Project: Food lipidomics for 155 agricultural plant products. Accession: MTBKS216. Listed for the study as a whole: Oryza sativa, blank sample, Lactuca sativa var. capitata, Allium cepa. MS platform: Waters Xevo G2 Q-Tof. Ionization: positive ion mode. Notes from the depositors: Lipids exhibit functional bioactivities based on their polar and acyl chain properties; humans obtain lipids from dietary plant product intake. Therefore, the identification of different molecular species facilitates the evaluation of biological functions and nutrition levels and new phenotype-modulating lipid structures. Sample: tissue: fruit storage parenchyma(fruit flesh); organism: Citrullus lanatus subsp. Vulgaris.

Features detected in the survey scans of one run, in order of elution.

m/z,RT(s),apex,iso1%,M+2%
170.156,552,3.2e2,-,-
537.436,552,8.3e2,-,-
852.815,552,6.2e2,-,-
916.839,552,4.5e2,-,-
309.223,552,4.1e2,-,-
395.370,552,4.0e2,-,-
786.621,552,3.7e2,-,-
851.798,552,3.4e2,-,-
865.795,552,3.4e2,-,-
680.619,553,9.0e2,-,-
392.292,553,5.6e2,-,-
893.819,553,3.5e2,-,-
171.151,553,8.8e2,-,-
155.119,553,7.7e2,-,-
706.639,553,3.0e2,-,-
183.152,554,8.9e2,-,-
722.673,554,5.6e2,-,-
546.508,554,5.3e2,-,-
129.103,554,5.2e2,-,-
1352.371,554,3.5e2,-,-
734.680,554,4.1e2,-,-
151.122,554,3.1e2,-,-
338.345,554,3.1e2,-,-
693.618,554,6.4e2,-,-
199.168,555,4.7e2,-,-
209.083,555,3.6e2,-,-
449.342,555,3.6e2,-,-
167.035,555,4.6e2,-,-
142.124,555,5.8e2,-,-
139.124,555,5.2e2,-,-
198.164,555,3.9e2,-,-
153.139,555,3.8e2,-,-
1291.394,555,5.3e2,65,-
114.092,555,4.8e2,-,-
384.373,555,4.2e2,-,-
680.636,556,9.4e2,-,-
427.379,556,7.6e2,-,-
1294.413,556,3.5e2,-,-
893.831,556,3.3e2,-,-
151.123,556,8.6e2,-,-
279.160,556,6.0e2,-,-
125.106,556,5.6e2,-,-
207.155,556,3.9e2,-,-
188.951,556,3.9e2,-,-
217.105,556,3.0e2,-,-
1291.409,556,5.3e2,-,-
786.602,556,3.3e2,-,-
722.672,557,3.5e2,-,-
301.222,557,3.4e2,-,-
149.029,557,3.4e2,-,-
114.091,557,7.9e2,-,-
852.802,557,1.1e3,-,-
149.024,557,1.0e3,-,-
894.844,557,4.7e2,-,-
129.107,557,4.6e2,-,-
675.612,557,3.0e2,-,-
251.187,558,3.5e2,-,-
880.820,558,6.2e2,-,-
692.633,558,4.3e2,-,-
694.628,558,3.4e2,-,-
149.016,558,7.0e2,-,-
301.218,559,5.4e2,-,-
536.432,559,9.1e2,-,-
392.286,559,5.9e2,-,-
450.350,559,5.7e2,-,-
677.613,559,5.0e2,-,-
251.189,559,4.9e2,-,-
922.869,559,4.3e2,-,-
894.870,559,3.3e2,-,-
708.640,559,3.3e2,-,-
920.853,560,1.1e3,-,-
155.120,560,4.1e2,-,-
157.100,560,3.5e2,-,-
158.155,560,3.2e2,-,-
905.806,560,1.0e3,-,-
945.834,560,7.4e2,-,-
199.166,560,5.2e2,-,-
883.786,560,2.9e2,-,-
955.859,560,2.9e2,-,-
920.884,560,5.9e2,-,-
129.101,560,3.3e2,-,-
139.127,561,5.4e2,-,-
722.688,561,4.9e2,-,-
852.790,561,4.2e2,-,-
932.849,561,6.9e2,-,-
167.029,561,5.5e2,-,-
156.138,561,4.6e2,-,-
919.841,561,8.8e2,-,-
736.700,561,6.2e2,-,-
301.215,561,5.7e2,-,-
234.059,561,3.3e2,-,-
948.865,562,7.0e2,31,-
677.640,562,6.6e2,-,-
137.109,562,4.4e2,-,-
934.886,562,3.6e2,-,-
129.104,562,5.0e2,-,-
172.172,562,3.2e2,-,-
678.621,562,9.8e2,-,-
735.675,562,5.9e2,-,-
1371.273,562,5.0e2,-,-
142.122,562,3.6e2,-,-
974.868,562,3.4e2,-,-
371.322,562,4.0e2,-,-
960.901,562,3.3e2,-,-
537.445,563,5.8e2,-,-
910.806,563,4.0e2,-,-
199.173,563,3.6e2,-,-
785.522,563,3.1e2,-,-
1373.289,563,3.5e2,-,-
974.886,563,5.6e2,79,-
111.092,563,4.5e2,-,-
427.385,563,4.2e2,-,-
392.284,563,3.9e2,-,-
395.370,563,3.0e2,-,-
737.705,564,6.5e2,-,-
281.247,564,3.0e2,-,-
933.848,564,1.1e3,-,-
909.787,564,8.4e2,-,-
722.676,564,5.8e2,-,-
930.862,564,3.8e2,-,-
918.852,564,2.9e2,-,-
932.865,565,9.7e2,-,-
735.683,565,5.0e2,-,-
279.164,565,5.1e2,-,-
783.515,565,3.1e2,-,-
149.930,565,1.1e3,-,-
147.928,565,7.0e2,-,-
1372.262,565,6.8e2,-,-
866.822,565,3.6e2,-,-
183.152,565,7.1e2,-,-
398.388,565,7.0e2,-,-
1371.260,565,4.7e2,-,-
818.782,566,9.4e2,75,-
931.854,566,5.1e2,-,-
820.759,566,3.6e2,-,-
170.154,566,3.3e2,-,-
860.828,566,2.9e2,-,-
190.956,566,9.8e2,-,-
910.795,566,4.8e2,-,-
860.800,566,4.1e2,73,-
158.156,566,3.4e2,-,-
301.220,566,7.6e2,-,-
934.872,566,5.2e2,-,-
678.631,566,4.4e2,-,-
722.673,566,4.4e2,-,-
1371.236,566,4.1e2,-,-
845.793,566,7.5e2,-,-
930.839,566,6.7e2,-,-
227.201,566,5.9e2,-,-
139.126,566,5.2e2,-,-
866.809,567,5.5e2,-,-
696.643,567,3.7e2,-,-
151.124,567,8.9e2,-,-
156.138,567,3.8e2,-,-
844.797,567,1.1e3,-,-
537.431,567,6.8e2,-,-
886.843,567,4.8e2,40,-
931.871,567,3.7e2,-,-
696.654,568,5.3e2,-,-
735.666,568,4.3e2,-,-
137.108,568,6.0e2,-,-
736.662,568,5.4e2,-,-
111.089,568,8.0e2,-,-
723.679,568,5.0e2,-,-
906.862,568,3.0e2,-,-
845.805,569,7.4e2,74,-
142.119,569,3.4e2,-,-
450.372,569,3.3e2,-,-
427.377,569,7.0e2,-,-
537.454,569,4.7e2,-,-
197.159,569,3.9e2,-,-
851.800,569,3.8e2,-,-
129.104,570,5.0e2,-,-
788.615,570,3.0e2,-,-
866.823,570,6.5e2,66,-
155.118,570,6.1e2,-,-
207.156,570,4.8e2,-,-
450.359,570,4.4e2,-,-
158.157,570,3.0e2,-,-
930.853,570,5.4e2,-,-
392.283,570,4.9e2,-,-
867.808,570,3.9e2,-,-
158.151,570,3.3e2,-,-
786.606,570,3.2e2,-,-
886.832,570,3.1e2,-,-
694.639,571,1.1e3,-,-
990.947,571,4.8e2,-,-
848.757,571,4.5e2,-,-
167.037,571,4.2e2,-,-
537.441,571,6.4e2,-,-
156.141,571,6.2e2,-,-
450.350,571,3.8e2,-,-
850.779,572,4.0e2,-,-
722.673,572,2.9e2,-,-
860.816,572,2.9e2,-,-
137.105,572,4.1e2,-,-
121.121,572,3.4e2,-,-
139.123,573,7.1e2,-,-
427.374,573,5.9e2,-,-
199.171,573,3.9e2,-,-
736.682,573,4.4e2,-,-
392.292,573,4.4e2,-,-
146.118,573,3.9e2,-,-
545.506,573,1.0e3,-,-
860.822,574,6.2e2,-,-
155.118,574,6.0e2,-,-
167.033,574,3.9e2,-,-
183.150,574,9.0e2,-,-
878.828,574,3.2e2,-,-
279.168,575,4.2e2,-,-
137.109,575,3.9e2,-,-
537.448,575,3.6e2,-,-
427.366,575,4.6e2,-,-
139.122,575,4.1e2,-,-
170.153,575,3.4e2,-,-
171.139,576,4.8e2,-,-
199.165,576,4.6e2,-,-
129.102,576,5.9e2,-,-
450.363,576,3.9e2,-,-
171.150,577,6.3e2,-,-
1366.441,577,3.3e2,82,-
158.158,577,3.5e2,-,-
392.288,577,5.6e2,-,-
279.161,577,4.5e2,-,-
207.155,577,3.5e2,-,-
1365.440,578,4.0e2,-,-
1367.415,578,3.4e2,-,-
183.145,578,6.4e2,-,-
142.124,579,5.5e2,-,-
427.372,579,5.0e2,-,-
114.094,579,3.0e2,-,-
167.034,579,5.2e2,-,-
450.356,579,4.9e2,-,-
128.105,579,5.4e2,-,-
171.147,580,6.7e2,-,-
167.036,580,3.6e2,-,-
251.184,580,3.3e2,-,-
536.434,580,1.0e3,-,-
206.155,580,3.6e2,-,-
733.643,580,3.1e2,-,-
427.379,580,7.6e2,-,-
392.285,581,6.1e2,-,-
338.346,581,4.8e2,-,-
852.790,581,3.1e2,-,-
880.814,581,4.7e2,-,-
137.107,581,3.5e2,-,-
149.025,582,9.9e2,-,-
338.350,582,6.4e2,-,-
129.065,582,3.0e2,-,-
149.023,582,8.7e2,-,-
301.213,582,6.7e2,-,-
114.097,582,3.2e2,-,-
217.109,582,3.1e2,-,-
129.106,583,3.5e2,-,-
125.107,583,6.4e2,-,-
158.154,583,4.6e2,-,-
880.837,583,7.8e2,-,-
111.092,583,3.2e2,-,-
219.179,583,3.0e2,-,-
537.437,583,7.4e2,-,-
171.147,583,6.5e2,-,-
167.031,583,4.6e2,-,-
392.282,583,4.5e2,-,-
279.157,583,3.8e2,-,-
338.339,584,3.9e2,-,-
151.123,584,8.5e2,-,-
207.157,584,7.0e2,-,-
139.121,584,4.4e2,-,-
128.109,584,1.0e3,-,-
183.148,584,8.9e2,-,-
427.373,585,5.4e2,-,-
198.163,585,3.0e2,-,-
536.436,585,7.8e2,-,-
158.157,585,4.2e2,-,-
880.824,585,9.0e2,59,-
392.289,585,8.0e2,-,-
149.027,586,8.3e2,-,-
129.105,586,4.2e2,-,-
536.420,586,5.4e2,-,-
158.152,586,4.0e2,-,-
219.168,586,3.4e2,-,-
111.092,586,3.1e2,-,-
155.119,586,8.3e2,-,-
908.813,586,5.5e2,70,-
137.107,586,3.8e2,-,-
880.838,587,4.4e2,-,-
198.160,587,3.5e2,-,-
451.359,587,4.6e2,-,-
142.124,587,4.4e2,-,-
171.139,587,3.8e2,-,-
948.891,587,5.8e2,-,-
947.871,587,5.0e2,-,-
171.150,587,4.9e2,-,-
139.124,588,7.2e2,-,-
111.096,588,3.0e2,-,-
880.830,589,6.4e2,-,-
427.389,589,4.6e2,-,-
129.103,589,6.7e2,-,-
907.825,589,5.4e2,-,-
301.215,589,5.3e2,-,-
160.133,590,5.7e2,-,-
397.374,590,4.0e2,-,-
983.879,590,3.2e2,-,-
114.092,590,4.5e2,-,-
537.442,590,3.6e2,-,-
149.024,590,7.8e2,-,-
948.853,590,5.3e2,-,-
167.032,590,4.9e2,-,-
982.863,590,3.8e2,-,-
760.576,590,3.3e2,-,-
149.927,591,8.4e2,-,-
195.124,591,6.0e2,-,-
195.134,591,3.3e2,-,-
920.867,591,3.0e2,-,-
397.383,591,8.6e2,-,-
932.848,591,8.5e2,-,-
155.117,592,8.2e2,-,-
932.873,592,7.8e2,-,-
301.220,592,4.1e2,-,-
962.911,592,5.7e2,-,-
338.339,592,5.3e2,-,-
167.036,592,3.4e2,-,-
933.889,592,3.2e2,-,-
933.853,593,3.5e2,-,-
696.656,593,4.8e2,-,-
392.291,593,5.5e2,-,-
151.128,593,3.4e2,-,-
738.687,594,5.3e2,-,-
697.671,594,5.1e2,-,-
397.376,594,5.3e2,-,-
114.091,594,3.8e2,-,-
450.342,594,3.6e2,-,-
427.377,594,7.7e2,27,-
171.150,594,7.0e2,-,-
974.894,594,4.3e2,-,-
696.669,595,7.9e2,-,-
139.126,595,4.4e2,-,-
149.029,595,9.0e2,-,-
398.386,595,3.4e2,-,-
847.823,595,3.0e2,-,-
338.342,595,3.9e2,-,-
932.860,596,6.0e2,-,-
738.713,596,5.7e2,-,-
961.885,596,3.8e2,-,-
973.879,596,3.3e2,-,-
279.159,596,4.4e2,28,-
137.103,596,3.6e2,-,-
392.284,596,6.3e2,-,-
933.878,596,5.5e2,-,-
139.123,596,4.9e2,-,-
846.786,596,3.0e2,-,-
199.170,597,5.9e2,-,-
397.384,597,5.1e2,-,-
846.812,597,3.9e2,-,-
171.152,597,5.2e2,-,-
906.863,597,4.9e2,-,-
129.107,597,3.6e2,-,-
111.095,597,3.0e2,-,-
537.431,598,3.9e2,-,-
158.155,598,4.2e2,-,-
170.154,598,3.9e2,-,-
880.818,598,4.3e2,-,-
151.128,599,3.2e2,-,-
139.128,599,3.6e2,-,-
153.141,599,3.0e2,-,-
536.439,599,7.5e2,-,-
427.387,599,5.3e2,-,-
128.108,599,9.2e2,-,-
125.109,599,6.0e2,-,-
137.109,599,5.1e2,-,-
165.141,599,2.9e2,-,-
155.120,600,6.7e2,-,-
301.218,600,6.6e2,-,-
129.099,600,3.1e2,-,-
156.142,600,3.4e2,-,-
155.116,601,8.3e2,-,-
156.115,601,5.4e2,-,-
167.036,601,4.5e2,-,-
392.293,601,3.8e2,-,-
419.318,601,3.4e2,-,-
171.151,601,5.6e2,-,-
129.105,601,4.8e2,-,-
111.089,601,3.8e2,-,-
958.847,602,3.3e2,-,-
392.283,602,6.7e2,-,-
309.223,602,5.1e2,-,-
279.159,602,4.4e2,-,-
155.125,602,3.2e2,-,-
171.147,603,5.0e2,-,-
279.149,603,3.7e2,-,-
128.109,603,8.3e2,-,-
209.160,604,6.0e2,-,-
142.124,604,6.0e2,-,-
251.182,604,3.4e2,-,-
155.117,604,6.9e2,-,-
147.925,604,6.4e2,-,-
207.164,604,4.1e2,-,-
170.149,604,3.7e2,-,-
450.360,604,5.2e2,-,-
301.218,604,4.4e2,-,-
